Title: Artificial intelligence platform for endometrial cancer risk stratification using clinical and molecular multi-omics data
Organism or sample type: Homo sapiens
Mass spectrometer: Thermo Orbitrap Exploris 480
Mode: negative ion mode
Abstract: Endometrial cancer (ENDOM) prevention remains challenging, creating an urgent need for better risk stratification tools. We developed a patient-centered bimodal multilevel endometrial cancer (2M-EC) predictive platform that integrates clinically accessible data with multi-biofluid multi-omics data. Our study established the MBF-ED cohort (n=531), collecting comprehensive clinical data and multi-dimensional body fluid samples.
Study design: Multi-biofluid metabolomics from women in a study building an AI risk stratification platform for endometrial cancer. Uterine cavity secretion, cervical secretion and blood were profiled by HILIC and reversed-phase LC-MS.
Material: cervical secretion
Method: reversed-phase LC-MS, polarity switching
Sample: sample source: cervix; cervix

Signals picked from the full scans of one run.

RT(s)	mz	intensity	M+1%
237	358.198	2.5e6	19
237	380.180	5.5e5	21
237	462.235	7.9e5	26
238	188.986	1.7e6	9
238	1138.085	1.1e6	121
238	758.388	8.4e5	124
238	116.972	6.6e5	-
238	178.051	6.4e5	-
238	650.791	4.8e5	59
238	527.247	4.5e5	40
238	1149.077	4.0e5	126
238	766.384	2.7e5	-
239	516.231	5.1e5	24
239	457.267	4.0e5	-
239	530.220	3.2e5	65
239	554.294	7.5e5	24
239	285.989	5.4e5	-
239	342.167	3.4e5	-
239	473.261	3.3e5	-
239	687.358	2.9e5	41
239	765.715	2.9e5	49
240	87.045	7.8e5	-
240	123.045	5.6e5	-
240	443.178	3.6e5	-
240	201.077	3.1e5	-
241	103.040	1.2e6	7
241	298.141	1.0e6	13
241	289.140	3.1e5	-
241	355.162	3.0e5	-
241	312.156	1.3e6	13
241	350.172	5.8e5	-
241	371.230	5.3e5	20
241	455.226	5.1e5	18
241	991.691	2.5e5	-
242	121.029	8.9e5	-
242	477.235	5.8e5	27
242	117.929	5.8e5	-
242	370.162	4.6e5	-
242	334.177	4.5e5	-
242	111.081	3.6e5	-
242	429.235	2.9e5	-
242	270.066	2.6e5	-
242	216.124	2.3e5	-
243	115.921	1.3e6	-
243	254.101	8.8e5	-
243	194.080	7.3e5	-
243	344.183	3.7e5	-
243	215.092	2.3e5	-
243	201.113	4.1e5	-
243	421.209	2.7e5	-
243	188.035	2.2e5	-
244	241.119	2.4e6	12
244	263.104	1.5e6	16
244	428.251	8.8e5	28
244	296.082	3.4e5	-
244	423.194	3.0e5	-
244	214.108	3.0e5	-
244	197.129	3.0e5	-
244	356.103	2.2e5	-
245	121.029	1.3e6	11
245	451.219	5.7e5	25
245	247.022	3.1e5	-
245	399.188	2.7e5	-
245	375.633	2.6e5	-
245	474.210	2.1e6	49
245	100.934	1.4e6	-
245	96.970	1.1e6	-
245	485.201	4.1e5	58
245	524.308	2.3e5	31
246	261.124	9.6e5	17
246	233.103	6.3e5	-
247	369.178	3.6e5	-
247	389.146	3.0e5	-
247	326.172	2.4e5	-
248	83.025	6.1e5	-
248	273.127	3.5e5	-
248	534.256	2.4e5	-
248	317.171	2.2e5	-
249	100.934	1.8e6	-
249	103.040	1.0e6	-
249	96.970	1.1e6	-
250	83.025	6.5e5	-
250	466.230	4.8e5	22
250	1074.038	3.5e5	80
250	415.220	3.4e5	23
250	690.321	3.2e5	63
250	496.289	2.6e5	-
251	218.997	3.8e5	-
251	374.222	3.5e5	-
251	141.019	3.4e5	-
251	408.177	2.9e5	-
251	398.266	2.6e5	-
251	794.349	2.2e5	82
251	338.245	2.2e5	-
251	601.284	6.2e5	42
251	137.024	3.9e5	-
251	449.204	3.7e5	-
251	300.138	2.5e5	-
251	401.240	2.3e5	-
252	631.346	6.1e5	38
